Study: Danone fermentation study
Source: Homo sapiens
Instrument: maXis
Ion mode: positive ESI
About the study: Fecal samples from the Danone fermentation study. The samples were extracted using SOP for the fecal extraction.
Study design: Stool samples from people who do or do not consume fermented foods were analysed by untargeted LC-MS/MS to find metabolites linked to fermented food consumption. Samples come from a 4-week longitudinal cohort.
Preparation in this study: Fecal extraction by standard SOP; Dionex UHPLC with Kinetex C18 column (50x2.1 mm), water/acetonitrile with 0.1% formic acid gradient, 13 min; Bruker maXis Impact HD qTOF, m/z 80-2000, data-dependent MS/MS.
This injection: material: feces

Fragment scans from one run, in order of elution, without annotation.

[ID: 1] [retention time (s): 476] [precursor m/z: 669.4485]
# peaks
(115.0751 : 712)
(185.1175 : 666)
(215.0186 : 1349)
(365.1372 : 788)
(621.4187 : 727)
(666.3924 : 757)
(666.4380 : 1455)
(667.4166 : 1302)
(667.4751 : 2439)
(669.4504 : 9999)

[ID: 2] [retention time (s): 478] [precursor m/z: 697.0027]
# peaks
(99.0838 : 4580)
(117.0935 : 6728)
(131.0708 : 6542)
(175.1363 : 6635)
(273.1842 : 5234)
(302.2081 : 9999)
(533.8839 : 4206)
(688.4919 : 4484)
(694.3890 : 4299)
(697.0017 : 9066)

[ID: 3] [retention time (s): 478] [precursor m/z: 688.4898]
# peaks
(117.0909 : 9999)
(175.1347 : 4235)
(186.1236 : 2800)
(233.1763 : 4069)
(244.1699 : 2541)
(302.2099 : 2070)
(337.0995 : 1930)
(479.2524 : 2494)
(497.2719 : 1905)
(686.5068 : 2212)

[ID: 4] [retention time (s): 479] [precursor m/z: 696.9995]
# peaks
(117.0938 : 3737)
(175.1298 : 3300)
(186.1240 : 2290)
(257.2137 : 2154)
(447.2929 : 2627)
(448.3127 : 1717)
(603.4124 : 2054)
(688.4799 : 2256)
(694.5250 : 3064)
(696.9978 : 9999)

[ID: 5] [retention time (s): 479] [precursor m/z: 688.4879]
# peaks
(117.0910 : 9999)
(118.0933 : 2553)
(157.1049 : 2447)
(175.1343 : 4619)
(186.1265 : 3840)
(215.1424 : 2763)
(233.1747 : 3523)
(244.1641 : 3396)
(389.2466 : 2868)
(447.2980 : 2427)

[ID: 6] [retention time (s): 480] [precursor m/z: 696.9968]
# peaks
(117.0884 : 8295)
(175.1320 : 5371)
(186.1243 : 9999)
(215.1463 : 4760)
(233.1780 : 5239)
(273.1902 : 5107)
(389.2467 : 3886)
(688.4904 : 3886)
(694.5120 : 4760)
(696.9998 : 9779)

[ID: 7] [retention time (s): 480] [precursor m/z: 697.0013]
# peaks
(117.0916 : 7480)
(175.1327 : 7836)
(186.1239 : 2060)
(215.1494 : 1832)
(233.1668 : 1680)
(244.1666 : 2239)
(563.3877 : 1883)
(679.4557 : 1959)
(688.9839 : 2876)
(696.9967 : 9999)

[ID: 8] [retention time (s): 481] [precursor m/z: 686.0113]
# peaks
(117.0895 : 9999)
(186.1228 : 7211)
(215.1473 : 9325)
(233.1756 : 4638)
(244.1668 : 3676)
(273.1853 : 4135)
(389.2578 : 3462)
(447.2962 : 3630)
(505.3314 : 4687)
(563.3858 : 3557)

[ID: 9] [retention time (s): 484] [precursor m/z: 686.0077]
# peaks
(108.0873 : 3952)
(117.0916 : 9999)
(157.1196 : 4162)
(175.1365 : 4699)
(186.1253 : 6225)
(215.1467 : 8983)
(233.1701 : 4011)
(389.2484 : 6498)
(447.2926 : 4401)
(563.3765 : 3952)

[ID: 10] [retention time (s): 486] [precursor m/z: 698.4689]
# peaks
(115.0758 : 1222)
(117.0885 : 744)
(185.1141 : 648)
(273.1866 : 818)
(302.2059 : 584)
(331.2316 : 893)
(695.4438 : 606)
(695.9971 : 1647)
(696.4967 : 1605)
(698.4715 : 9999)

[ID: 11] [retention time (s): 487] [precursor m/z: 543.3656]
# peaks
(168.1095 : 748)
(201.1280 : 670)
(236.8978 : 748)
(465.0959 : 670)
(501.3343 : 721)
(505.3653 : 953)
(540.3041 : 773)
(540.5387 : 1521)
(541.3967 : 1391)
(543.3660 : 9999)

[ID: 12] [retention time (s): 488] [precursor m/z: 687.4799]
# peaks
(115.0751 : 9999)
(117.0930 : 6247)
(157.1236 : 2953)
(175.1341 : 2576)
(185.1135 : 5643)
(214.1380 : 8936)
(215.1472 : 5948)
(243.1632 : 4241)
(273.1926 : 3674)
(684.9554 : 4203)

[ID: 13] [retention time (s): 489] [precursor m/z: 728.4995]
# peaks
(117.0906 : 1626)
(175.1306 : 1478)
(244.1670 : 859)
(724.6044 : 2153)
(725.4833 : 1191)
(725.5378 : 1122)
(725.6120 : 1753)
(726.0203 : 2702)
(726.5140 : 1615)
(728.4970 : 9999)

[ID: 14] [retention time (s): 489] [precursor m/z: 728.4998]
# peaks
(117.0899 : 1354)
(244.1663 : 682)
(414.3010 : 1097)
(724.6068 : 950)
(724.9686 : 1150)
(725.4901 : 719)
(725.5987 : 745)
(726.0265 : 1937)
(726.5275 : 1369)
(728.4980 : 9999)

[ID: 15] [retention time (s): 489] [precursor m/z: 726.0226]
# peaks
(117.0902 : 6967)
(186.1258 : 1505)
(215.1454 : 2885)
(273.1891 : 1897)
(622.4139 : 1876)
(723.3964 : 9999)
(723.5985 : 5278)
(724.4012 : 3195)
(724.4761 : 3278)
(726.0150 : 8637)

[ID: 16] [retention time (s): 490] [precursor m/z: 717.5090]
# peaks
(117.0904 : 9999)
(175.1325 : 7890)
(186.1239 : 5244)
(215.1444 : 5576)
(233.1769 : 4191)
(244.1695 : 5410)
(273.1880 : 4191)
(291.2186 : 2529)
(414.2997 : 5434)
(415.3052 : 3020)

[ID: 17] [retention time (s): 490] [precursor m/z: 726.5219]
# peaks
(99.0796 : 4406)
(117.0899 : 9999)
(175.1318 : 3693)
(244.1700 : 3044)
(723.4004 : 6611)
(723.6051 : 4255)
(724.3970 : 4621)
(724.4717 : 6650)
(724.9710 : 3369)
(726.5171 : 5400)

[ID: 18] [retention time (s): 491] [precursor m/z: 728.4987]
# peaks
(117.0902 : 362)
(233.1761 : 466)
(447.2974 : 498)
(563.3820 : 372)
(717.5070 : 514)
(724.9761 : 619)
(725.4787 : 399)
(726.0201 : 1529)
(726.5205 : 1822)
(728.5001 : 9999)

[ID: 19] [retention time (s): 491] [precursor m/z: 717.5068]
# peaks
(117.0908 : 9999)
(157.1030 : 3188)
(157.1215 : 2971)
(175.1333 : 6796)
(186.1241 : 8114)
(215.1482 : 5292)
(233.1767 : 4375)
(244.1682 : 3354)
(273.1819 : 2737)
(447.3008 : 2937)

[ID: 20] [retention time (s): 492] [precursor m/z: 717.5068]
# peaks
(115.0756 : 2510)
(117.0916 : 9999)
(175.1329 : 5698)
(186.1227 : 8027)
(215.1457 : 3779)
(233.1738 : 6616)
(244.1656 : 3200)
(302.2052 : 2737)
(389.2507 : 2610)
(447.2916 : 2976)

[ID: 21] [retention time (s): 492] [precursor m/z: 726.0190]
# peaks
(81.0303 : 3247)
(117.0904 : 5961)
(175.1324 : 3581)
(233.1728 : 3003)
(331.2120 : 2790)
(718.0122 : 3017)
(723.3965 : 5502)
(724.3848 : 2668)
(724.4663 : 6508)
(726.0247 : 9999)

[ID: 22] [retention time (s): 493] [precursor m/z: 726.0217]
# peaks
(117.0910 : 9999)
(175.1332 : 5410)
(244.1658 : 5500)
(273.1833 : 4354)
(717.5010 : 4449)
(722.5877 : 4777)
(723.3955 : 6627)
(724.3961 : 4518)
(724.4676 : 7516)
(726.0186 : 9904)

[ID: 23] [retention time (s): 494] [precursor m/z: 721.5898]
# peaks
(99.0798 : 4824)
(117.0923 : 8383)
(175.1320 : 9999)
(186.1253 : 9359)
(215.1493 : 5795)
(233.1759 : 4733)
(244.1688 : 4357)
(447.2920 : 6572)
(621.4213 : 4514)
(721.5812 : 9335)

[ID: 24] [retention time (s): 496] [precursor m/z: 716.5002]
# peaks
(81.0330 : 3877)
(115.0747 : 6425)
(117.0919 : 9999)
(175.1338 : 9555)
(186.1232 : 6650)
(214.1393 : 3906)
(215.1451 : 6093)
(233.1768 : 4099)
(244.1704 : 6093)
(389.2493 : 3962)

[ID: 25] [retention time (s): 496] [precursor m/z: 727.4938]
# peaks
(115.0739 : 1188)
(117.0933 : 1404)
(175.1344 : 1223)
(233.1734 : 1171)
(331.2166 : 1542)
(447.2929 : 1576)
(724.4738 : 2964)
(724.9696 : 1955)
(725.4671 : 1584)
(727.4931 : 9999)

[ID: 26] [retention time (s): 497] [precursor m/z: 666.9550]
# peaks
(81.0328 : 1448)
(87.0440 : 9999)
(195.0698 : 1402)
(200.1210 : 1871)
(203.1268 : 3674)
(417.2449 : 1158)
(663.4686 : 1982)
(664.4725 : 1247)
(665.4097 : 1604)
(666.9548 : 5634)

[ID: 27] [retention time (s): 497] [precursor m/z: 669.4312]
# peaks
(87.0438 : 3288)
(157.1257 : 375)
(200.1223 : 549)
(229.1392 : 568)
(258.1606 : 581)
(417.2566 : 368)
(666.8983 : 394)
(666.9531 : 2319)
(667.4493 : 2384)
(669.4325 : 9999)

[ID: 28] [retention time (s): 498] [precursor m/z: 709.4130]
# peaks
(117.0931 : 882)
(175.1312 : 1062)
(337.1059 : 1324)
(365.1353 : 4116)
(366.1406 : 1255)
(706.4672 : 1248)
(706.9691 : 834)
(707.3972 : 3613)
(707.4605 : 834)
(709.4156 : 9999)

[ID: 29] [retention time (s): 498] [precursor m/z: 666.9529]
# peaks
(87.0433 : 9853)
(200.1187 : 2993)
(229.1445 : 1411)
(287.1931 : 2190)
(325.1977 : 1411)
(663.3938 : 1994)
(664.4046 : 1752)
(664.4784 : 3017)
(665.3802 : 1411)
(666.9559 : 9999)

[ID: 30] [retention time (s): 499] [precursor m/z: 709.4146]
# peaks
(115.0729 : 298)
(337.1037 : 675)
(365.1355 : 1466)
(651.3330 : 365)
(653.3566 : 359)
(654.3595 : 339)
(706.4810 : 298)
(706.9731 : 501)
(707.4002 : 2549)
(709.4120 : 9999)

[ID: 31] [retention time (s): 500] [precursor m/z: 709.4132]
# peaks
(365.1371 : 2012)
(366.1321 : 473)
(419.1452 : 235)
(523.2234 : 348)
(579.2679 : 244)
(651.3337 : 413)
(653.3548 : 577)
(654.3592 : 283)
(707.3987 : 3794)
(709.4125 : 9999)

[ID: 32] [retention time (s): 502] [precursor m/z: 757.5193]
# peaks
(117.0924 : 448)
(175.1324 : 384)
(273.1901 : 271)
(365.1364 : 269)
(447.2960 : 242)
(505.3326 : 209)
(621.4248 : 213)
(755.0457 : 1262)
(755.5429 : 1300)
(757.5200 : 9999)

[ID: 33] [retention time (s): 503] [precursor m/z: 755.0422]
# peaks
(117.0905 : 1814)
(175.1329 : 3610)
(244.1643 : 2871)
(331.2192 : 2087)
(447.2967 : 2671)
(505.3392 : 1977)
(563.3746 : 3501)
(621.4165 : 2142)
(679.4601 : 1824)
(755.0411 : 9999)

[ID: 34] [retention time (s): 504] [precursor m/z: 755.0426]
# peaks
(117.0898 : 3249)
(175.1344 : 2202)
(186.1247 : 1689)
(273.1891 : 1780)
(389.2520 : 1514)
(447.2920 : 1449)
(505.3295 : 1709)
(563.3733 : 1631)
(621.4175 : 1644)
(755.0419 : 9999)

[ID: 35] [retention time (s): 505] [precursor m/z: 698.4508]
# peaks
(87.0438 : 3381)
(258.1645 : 599)
(261.1740 : 550)
(287.1851 : 502)
(337.1008 : 671)
(675.4366 : 575)
(695.9728 : 3957)
(696.4780 : 1682)
(696.5343 : 472)
(698.4506 : 9999)

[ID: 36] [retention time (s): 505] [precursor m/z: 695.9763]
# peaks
(87.0442 : 8485)
(117.0919 : 1753)
(203.1317 : 911)
(229.1364 : 1649)
(261.1811 : 893)
(345.2335 : 928)
(675.4446 : 1564)
(692.4731 : 1151)
(693.4904 : 3779)
(695.9726 : 9999)

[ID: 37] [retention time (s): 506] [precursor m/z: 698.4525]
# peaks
(81.0313 : 567)
(87.0447 : 2805)
(88.0469 : 368)
(203.1285 : 393)
(229.1400 : 397)
(258.1624 : 588)
(675.4516 : 815)
(695.9752 : 1858)
(696.4783 : 2387)
(698.4518 : 9999)

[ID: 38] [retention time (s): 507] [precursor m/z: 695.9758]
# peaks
(87.0449 : 7358)
(203.1295 : 2983)
(229.1413 : 1597)
(233.1776 : 1780)
(675.9384 : 2434)
(692.4639 : 1832)
(693.4117 : 1675)
(693.4994 : 6728)
(693.9930 : 3010)
(695.9781 : 9999)

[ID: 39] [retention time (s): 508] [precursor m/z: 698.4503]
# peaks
(81.0293 : 309)
(87.0430 : 1618)
(200.1236 : 300)
(203.1329 : 407)
(261.1733 : 290)
(695.5170 : 511)
(695.9738 : 3420)
(696.3942 : 306)
(696.4771 : 2514)
(698.4527 : 9999)

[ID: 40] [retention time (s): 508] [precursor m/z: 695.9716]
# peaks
(87.0439 : 7568)
(117.0905 : 917)
(200.1258 : 841)
(203.1276 : 981)
(229.1421 : 904)
(675.4505 : 1134)
(675.9540 : 726)
(693.4949 : 2561)
(694.0060 : 1083)
(695.9759 : 9999)

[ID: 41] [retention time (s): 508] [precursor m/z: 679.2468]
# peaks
(87.0427 : 615)
(175.1334 : 531)
(337.1043 : 3938)
(338.1092 : 1324)
(365.0678 : 289)
(365.1360 : 9999)
(366.1381 : 1987)
(367.1440 : 512)
(677.4084 : 684)
(677.4562 : 432)

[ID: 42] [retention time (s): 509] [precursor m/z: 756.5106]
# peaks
(99.0818 : 573)
(117.0948 : 539)
(175.1343 : 744)
(186.1214 : 1051)
(233.1751 : 505)
(389.2521 : 478)
(447.2892 : 792)
(754.0291 : 1296)
(754.5379 : 1215)
(756.5149 : 9999)

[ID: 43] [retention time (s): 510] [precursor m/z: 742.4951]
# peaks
(87.0449 : 1903)
(99.0799 : 1283)
(115.0774 : 1487)
(679.4567 : 1201)
(719.4827 : 1528)
(737.5078 : 1340)
(739.5815 : 1144)
(740.0163 : 2157)
(740.5110 : 1896)
(742.4972 : 9999)

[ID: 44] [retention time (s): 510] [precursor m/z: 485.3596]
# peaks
(80.9455 : 451)
(83.0869 : 768)
(180.9179 : 467)
(200.1540 : 401)
(215.1929 : 551)
(261.1133 : 451)
(482.3704 : 434)
(482.5547 : 467)
(483.3759 : 1803)
(485.3640 : 9999)

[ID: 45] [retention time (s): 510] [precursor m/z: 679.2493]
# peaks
(87.0434 : 579)
(160.1107 : 219)
(337.1053 : 4035)
(338.1071 : 651)
(339.1170 : 459)
(365.1356 : 9999)
(366.1394 : 2123)
(367.1446 : 537)
(677.4237 : 709)
(677.4634 : 1185)

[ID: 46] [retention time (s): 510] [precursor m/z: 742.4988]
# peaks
(87.0433 : 789)
(117.0917 : 812)
(175.1332 : 958)
(233.1768 : 930)
(447.2966 : 829)
(563.3759 : 823)
(621.4177 : 756)
(740.0147 : 1449)
(740.5200 : 1415)
(742.4968 : 9999)

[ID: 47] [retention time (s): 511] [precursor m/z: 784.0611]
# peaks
(117.0920 : 3852)
(175.1318 : 5922)
(273.1888 : 3457)
(291.2181 : 2663)
(313.1971 : 2237)
(447.2932 : 2549)
(737.4990 : 3484)
(780.4966 : 2464)
(781.5726 : 2125)
(784.0714 : 9999)

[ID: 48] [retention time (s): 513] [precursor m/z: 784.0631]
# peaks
(117.0909 : 3447)
(175.1339 : 1782)
(302.2055 : 1706)
(389.2522 : 1960)
(447.2938 : 3217)
(505.3327 : 2012)
(563.3735 : 3012)
(621.4117 : 1689)
(737.5011 : 1655)
(784.0623 : 9999)

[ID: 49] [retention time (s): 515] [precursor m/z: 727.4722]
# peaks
(87.0438 : 2018)
(115.0759 : 617)
(117.0905 : 1096)
(175.1338 : 846)
(200.1216 : 445)
(233.1728 : 491)
(337.1076 : 685)
(724.9960 : 3772)
(725.5001 : 3144)
(727.4754 : 9999)

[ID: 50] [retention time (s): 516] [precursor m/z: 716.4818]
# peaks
(81.0308 : 1241)
(87.0439 : 9999)
(117.0894 : 1048)
(145.0871 : 1559)
(200.1227 : 1972)
(203.1292 : 1627)
(229.1474 : 1062)
(319.2162 : 897)
(414.2963 : 3945)
(415.3058 : 1034)

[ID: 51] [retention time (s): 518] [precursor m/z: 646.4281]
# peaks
(175.1330 : 515)
(293.2068 : 552)
(337.1045 : 9999)
(623.4220 : 880)
(643.3872 : 552)
(643.4653 : 637)
(643.6451 : 852)
(643.9648 : 1451)
(644.4537 : 1273)
(646.4285 : 7997)

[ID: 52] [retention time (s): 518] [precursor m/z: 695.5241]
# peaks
(87.0459 : 460)
(203.1290 : 287)
(311.3023 : 402)
(337.1002 : 309)
(490.7709 : 302)
(675.4556 : 280)
(692.4572 : 381)
(692.5282 : 453)
(693.5041 : 1322)
(695.5262 : 9999)

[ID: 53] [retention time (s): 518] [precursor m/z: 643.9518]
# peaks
(157.1253 : 7245)
(233.1779 : 6811)
(335.3417 : 4709)
(337.1018 : 6303)
(640.4080 : 8476)
(640.9135 : 9345)
(641.3453 : 4348)
(641.4095 : 7533)
(642.4097 : 7099)
(643.9493 : 9999)

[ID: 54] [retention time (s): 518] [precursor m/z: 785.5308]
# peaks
(117.0896 : 1590)
(273.1864 : 801)
(447.2904 : 954)
(505.3330 : 998)
(563.3819 : 1098)
(621.4156 : 1311)
(679.4561 : 1002)
(783.0605 : 1318)
(783.5706 : 1334)
(785.5338 : 9999)

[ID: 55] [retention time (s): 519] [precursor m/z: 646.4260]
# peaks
(157.1269 : 1409)
(235.1645 : 798)
(284.8292 : 469)
(335.3372 : 587)
(337.1034 : 9999)
(643.6387 : 1127)
(643.9622 : 1444)
(644.4507 : 2534)
(644.6396 : 552)
(646.4273 : 8110)

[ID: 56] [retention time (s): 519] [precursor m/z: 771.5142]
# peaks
(87.0431 : 1223)
(117.0897 : 1031)
(175.1310 : 1462)
(215.1469 : 1136)
(244.1668 : 1503)
(447.2926 : 1421)
(679.4612 : 1263)
(769.0345 : 1572)
(769.5322 : 1572)
(771.5173 : 9999)

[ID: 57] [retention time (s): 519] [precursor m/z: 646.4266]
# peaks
(99.0820 : 865)
(206.1385 : 466)
(337.1049 : 9999)
(365.1432 : 474)
(477.3503 : 624)
(623.4232 : 457)
(643.6285 : 657)
(643.9507 : 1871)
(644.4682 : 665)
(646.4319 : 5297)

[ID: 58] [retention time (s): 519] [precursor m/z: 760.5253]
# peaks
(81.0313 : 3884)
(87.0429 : 9999)
(115.0748 : 3276)
(117.0906 : 3681)
(200.1205 : 5537)
(233.1785 : 4116)
(258.1618 : 4260)
(757.0027 : 5161)
(757.5147 : 4753)
(758.0220 : 3276)

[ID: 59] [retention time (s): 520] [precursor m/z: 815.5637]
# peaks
(117.0898 : 416)
(215.1427 : 422)
(244.1673 : 663)
(337.1065 : 586)
(563.3737 : 537)
(679.4606 : 444)
(795.5412 : 531)
(813.0906 : 1429)
(813.5782 : 2289)
(815.5630 : 9999)

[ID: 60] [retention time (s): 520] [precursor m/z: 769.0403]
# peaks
(87.0412 : 2416)
(115.0745 : 4531)
(117.0913 : 4025)
(417.2499 : 3288)
(447.2914 : 2851)
(563.3692 : 2416)
(737.5117 : 2248)
(748.5195 : 4094)
(749.0196 : 2450)
(769.0424 : 9999)

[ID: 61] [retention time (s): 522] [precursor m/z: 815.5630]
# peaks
(117.0900 : 539)
(175.1334 : 282)
(244.1604 : 202)
(331.2321 : 245)
(563.3789 : 311)
(621.4120 : 215)
(679.4630 : 351)
(813.0879 : 2301)
(813.5840 : 2167)
(815.5622 : 9999)

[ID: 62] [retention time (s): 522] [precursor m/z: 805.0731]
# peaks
(99.0799 : 4729)
(101.0956 : 2822)
(115.0748 : 3999)
(117.0891 : 9999)
(175.1340 : 8334)
(186.1238 : 4653)
(233.1765 : 3925)
(244.1673 : 2915)
(273.1888 : 4187)
(621.4178 : 2802)

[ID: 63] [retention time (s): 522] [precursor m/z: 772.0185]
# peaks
(87.0440 : 1637)
(185.1154 : 812)
(679.4544 : 653)
(748.5099 : 1348)
(749.0151 : 949)
(769.0414 : 1493)
(769.5476 : 2546)
(770.0186 : 578)
(770.5032 : 3865)
(772.0177 : 9999)

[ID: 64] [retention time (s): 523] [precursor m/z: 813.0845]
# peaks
(117.0903 : 3452)
(186.1237 : 1505)
(233.1724 : 2041)
(389.2510 : 1637)
(505.3366 : 1769)
(563.3768 : 1769)
(564.3821 : 1345)
(621.4174 : 1543)
(795.5511 : 1683)
(813.0840 : 9999)

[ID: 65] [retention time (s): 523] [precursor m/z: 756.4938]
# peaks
(87.0439 : 1944)
(200.1242 : 651)
(203.1342 : 368)
(229.1423 : 463)
(337.0985 : 447)
(733.4995 : 590)
(733.9976 : 333)
(754.0150 : 2944)
(754.5165 : 2101)
(756.4938 : 9999)

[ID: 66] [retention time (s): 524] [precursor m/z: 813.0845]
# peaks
(117.0899 : 2890)
(175.1335 : 1992)
(447.2957 : 2125)
(505.3305 : 1836)
(563.3771 : 2029)
(621.4264 : 2077)
(679.4610 : 1445)
(737.5045 : 1891)
(810.6105 : 1523)
(813.0848 : 9999)

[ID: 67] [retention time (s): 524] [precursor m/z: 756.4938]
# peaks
(87.0435 : 1565)
(117.0937 : 340)
(175.1342 : 317)
(200.1203 : 319)
(337.1093 : 548)
(733.4811 : 393)
(733.9952 : 482)
(754.0190 : 3254)
(754.5171 : 1744)
(756.4957 : 9999)

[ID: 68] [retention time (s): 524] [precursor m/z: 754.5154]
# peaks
(87.0447 : 9999)
(117.0898 : 1761)
(229.1470 : 1699)
(233.1736 : 1405)
(337.1038 : 1418)
(733.4883 : 1382)
(733.9976 : 1919)
(751.5339 : 1809)
(752.5475 : 2653)
(754.5195 : 8693)

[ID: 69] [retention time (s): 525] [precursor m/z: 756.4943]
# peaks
(87.0449 : 1368)
(117.0913 : 453)
(203.1264 : 344)
(233.1749 : 301)
(337.1074 : 688)
(733.4990 : 509)
(733.9919 : 369)
(754.0146 : 3110)
(754.5147 : 2861)
(756.4961 : 9999)

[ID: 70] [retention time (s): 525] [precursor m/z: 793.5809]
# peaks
(108.0864 : 3864)
(115.0729 : 3300)
(117.0909 : 8002)
(157.1234 : 2929)
(175.1326 : 9999)
(204.1547 : 4545)
(233.1746 : 6782)
(262.1966 : 5429)
(291.2171 : 3816)
(349.2602 : 2607)

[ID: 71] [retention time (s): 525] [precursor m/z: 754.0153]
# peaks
(87.0437 : 6982)
(117.0882 : 1070)
(200.1218 : 1476)
(287.1872 : 936)
(337.1040 : 1976)
(341.1942 : 848)
(733.4855 : 2005)
(751.5472 : 2450)
(752.0393 : 1003)
(754.0176 : 9999)

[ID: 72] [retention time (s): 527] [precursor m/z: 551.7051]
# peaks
(117.0944 : 962)
(186.1262 : 1053)
(228.8165 : 677)
(244.1555 : 1038)
(298.3477 : 1924)
(330.2104 : 601)
(380.2543 : 601)
(447.2894 : 1504)
(487.3202 : 722)
(551.7059 : 9999)

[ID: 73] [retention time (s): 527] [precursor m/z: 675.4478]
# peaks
(157.1220 : 376)
(337.1072 : 4116)
(338.1089 : 510)
(357.2772 : 1427)
(358.2828 : 901)
(365.1362 : 9999)
(366.1367 : 721)
(672.9792 : 1211)
(673.4771 : 979)
(675.4543 : 5380)

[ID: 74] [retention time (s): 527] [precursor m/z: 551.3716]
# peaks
(175.1303 : 564)
(185.1220 : 483)
(215.1307 : 633)
(258.1706 : 644)
(282.2831 : 644)
(296.2630 : 472)
(298.3563 : 1024)
(535.5117 : 506)
(549.4181 : 713)
(551.3738 : 9999)

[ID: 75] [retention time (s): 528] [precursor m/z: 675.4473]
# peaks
(99.0826 : 619)
(206.1399 : 615)
(299.2617 : 576)
(337.1065 : 3994)
(357.2760 : 1548)
(365.1367 : 9999)
(366.1368 : 523)
(672.9771 : 2676)
(673.4736 : 1848)
(675.4514 : 6401)

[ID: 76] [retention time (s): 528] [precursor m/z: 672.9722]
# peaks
(87.0435 : 2334)
(117.0917 : 2055)
(235.1634 : 2544)
(357.2813 : 4912)
(669.4330 : 3100)
(669.9367 : 9999)
(670.4410 : 5922)
(670.8977 : 2160)
(671.0240 : 3066)
(672.9726 : 5746)

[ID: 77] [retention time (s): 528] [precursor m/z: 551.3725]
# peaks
(81.0318 : 797)
(89.0586 : 691)
(175.1354 : 1428)
(247.8306 : 902)
(248.1743 : 632)
(389.2599 : 1098)
(409.2673 : 827)
(537.1929 : 632)
(549.4014 : 737)
(551.3703 : 9999)

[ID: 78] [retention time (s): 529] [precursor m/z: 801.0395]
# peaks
(99.0818 : 2913)
(117.0905 : 4447)
(175.1335 : 3756)
(186.1244 : 4974)
(215.1452 : 4461)
(233.1742 : 3411)
(244.1658 : 3946)
(273.1890 : 3635)
(302.2090 : 3704)
(801.0413 : 9999)

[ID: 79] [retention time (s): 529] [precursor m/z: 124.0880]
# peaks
(83.0575 : 187)
(100.0067 : 280)
(107.0592 : 153)
(120.9774 : 178)
(124.0873 : 9999)

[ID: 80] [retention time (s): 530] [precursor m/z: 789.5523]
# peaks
(87.0447 : 3532)
(99.0801 : 2512)
(115.0760 : 2612)
(117.0921 : 3220)
(233.1757 : 2313)
(291.2184 : 2015)
(785.5129 : 6503)
(786.0245 : 9999)
(786.5267 : 6166)
(787.0245 : 3071)

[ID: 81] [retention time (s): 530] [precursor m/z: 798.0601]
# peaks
(87.0446 : 6655)
(115.0742 : 6088)
(117.0917 : 9999)
(175.1322 : 8647)
(233.1748 : 9247)
(777.5398 : 8944)
(778.0448 : 7065)
(794.5033 : 4887)
(795.5605 : 5224)
(798.0564 : 9662)

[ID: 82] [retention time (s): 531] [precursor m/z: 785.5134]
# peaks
(81.0328 : 355)
(87.0434 : 2524)
(203.1278 : 578)
(341.1966 : 351)
(445.2391 : 469)
(762.5120 : 494)
(763.0134 : 682)
(783.0363 : 2252)
(783.5413 : 3220)
(785.5143 : 9999)

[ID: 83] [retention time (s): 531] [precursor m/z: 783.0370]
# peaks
(87.0440 : 6728)
(117.0899 : 2363)
(762.5147 : 3891)
(763.0084 : 3181)
(779.0374 : 1854)
(779.5446 : 3000)
(780.5043 : 2073)
(780.5536 : 2236)
(781.0478 : 2600)
(783.0359 : 9999)

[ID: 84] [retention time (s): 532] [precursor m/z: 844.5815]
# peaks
(117.0889 : 424)
(175.1328 : 568)
(233.1765 : 464)
(337.1064 : 662)
(365.1377 : 446)
(841.2313 : 547)
(841.5800 : 540)
(842.1042 : 1404)
(842.6085 : 1540)
(844.5853 : 9999)

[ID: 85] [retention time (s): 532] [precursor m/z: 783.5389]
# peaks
(87.0446 : 5117)
(145.0889 : 1457)
(203.1271 : 1616)
(762.5169 : 1852)
(763.0191 : 1016)
(779.5236 : 1265)
(780.5720 : 949)
(781.0620 : 1694)
(781.5229 : 949)
(783.5421 : 9999)

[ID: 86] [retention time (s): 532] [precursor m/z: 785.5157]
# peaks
(87.0439 : 1640)
(101.0948 : 280)
(175.1308 : 301)
(203.1302 : 389)
(762.5130 : 579)
(763.0161 : 500)
(763.5131 : 312)
(783.0400 : 3567)
(783.5366 : 2512)
(785.5162 : 9999)

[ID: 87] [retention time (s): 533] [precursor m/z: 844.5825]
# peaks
(117.0901 : 519)
(360.2569 : 289)
(365.1363 : 353)
(505.3354 : 310)
(621.4186 : 308)
(841.5779 : 442)
(841.9124 : 347)
(842.1050 : 1350)
(842.6092 : 1379)
(844.5845 : 9999)

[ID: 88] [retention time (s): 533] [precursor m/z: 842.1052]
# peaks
(87.0449 : 2932)
(117.0913 : 4189)
(175.1309 : 2129)
(244.1679 : 2217)
(337.1084 : 2391)
(505.3391 : 2059)
(563.3926 : 2756)
(621.4199 : 2095)
(839.6333 : 3159)
(842.1083 : 9999)

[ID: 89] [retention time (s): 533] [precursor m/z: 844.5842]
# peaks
(117.0904 : 339)
(233.1759 : 190)
(563.3717 : 224)
(621.4173 : 181)
(737.5024 : 183)
(841.2316 : 209)
(841.5688 : 334)
(842.1057 : 1974)
(842.6078 : 1670)
(844.5811 : 9999)

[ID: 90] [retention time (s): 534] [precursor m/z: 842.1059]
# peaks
(117.0906 : 2274)
(157.1215 : 1466)
(389.2501 : 1676)
(447.2961 : 2258)
(563.3757 : 2073)
(621.4185 : 2005)
(679.4564 : 1937)
(737.5051 : 1423)
(738.5118 : 1289)
(842.1034 : 9999)

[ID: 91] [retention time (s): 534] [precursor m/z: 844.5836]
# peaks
(117.0890 : 307)
(175.1330 : 176)
(563.3812 : 175)
(621.4180 : 262)
(679.4586 : 161)
(841.2355 : 163)
(841.5886 : 299)
(842.1060 : 1820)
(842.6050 : 1732)
(844.5832 : 9999)

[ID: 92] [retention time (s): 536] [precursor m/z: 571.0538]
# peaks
(81.0308 : 474)
(175.1330 : 588)
(267.1740 : 504)
(273.1832 : 396)
(311.3140 : 564)
(312.3160 : 510)
(505.3382 : 528)
(563.3815 : 606)
(568.5734 : 402)
(571.0552 : 9999)

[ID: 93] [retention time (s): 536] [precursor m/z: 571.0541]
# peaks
(81.0317 : 818)
(117.0907 : 673)
(157.1292 : 428)
(233.1790 : 705)
(247.8267 : 528)
(311.3177 : 799)
(337.1049 : 503)
(447.2916 : 560)
(563.3729 : 749)
(571.0552 : 9999)

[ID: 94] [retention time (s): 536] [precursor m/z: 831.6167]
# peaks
(117.0905 : 9999)
(175.1319 : 6440)
(186.1234 : 4777)
(244.1660 : 6694)
(273.1876 : 5566)
(302.2080 : 5102)
(447.2967 : 4799)
(563.3775 : 4394)
(679.4572 : 4968)
(737.5046 : 4465)

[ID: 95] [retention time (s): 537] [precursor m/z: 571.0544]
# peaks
(157.1203 : 357)
(186.1227 : 420)
(215.1453 : 401)
(283.2827 : 611)
(305.8786 : 405)
(311.3191 : 316)
(505.3439 : 398)
(563.3864 : 316)
(567.5770 : 331)
(571.0540 : 9999)

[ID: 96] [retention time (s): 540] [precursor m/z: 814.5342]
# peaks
(81.0301 : 477)
(87.0429 : 1841)
(337.1019 : 496)
(765.4999 : 392)
(791.5440 : 755)
(792.0347 : 618)
(811.6078 : 410)
(812.0604 : 2378)
(812.5594 : 3130)
(814.5380 : 9999)

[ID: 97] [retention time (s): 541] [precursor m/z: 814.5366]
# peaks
(81.0315 : 378)
(87.0438 : 1543)
(229.1444 : 512)
(337.1040 : 358)
(791.5326 : 884)
(792.0381 : 402)
(811.6198 : 308)
(812.0553 : 2318)
(812.5606 : 2876)
(814.5355 : 9999)

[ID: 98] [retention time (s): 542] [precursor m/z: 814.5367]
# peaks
(81.0316 : 336)
(87.0440 : 1349)
(99.0824 : 298)
(175.1275 : 239)
(203.1286 : 252)
(791.5347 : 465)
(792.0309 : 717)
(812.0618 : 2416)
(812.5601 : 2649)
(814.5358 : 9999)

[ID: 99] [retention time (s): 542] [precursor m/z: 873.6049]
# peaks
(117.0886 : 611)
(533.2548 : 1720)
(534.2568 : 631)
(563.4149 : 499)
(592.2734 : 779)
(593.2713 : 2356)
(594.2792 : 1012)
(871.1232 : 1399)
(871.5836 : 2988)
(873.6030 : 9999)

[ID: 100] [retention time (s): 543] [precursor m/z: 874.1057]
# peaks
(533.2576 : 1391)
(534.2670 : 732)
(593.2784 : 1536)
(594.2740 : 769)
(871.1251 : 1320)
(871.5815 : 2260)
(871.6218 : 1753)
(872.1392 : 720)
(872.5765 : 2080)
(874.1064 : 9999)
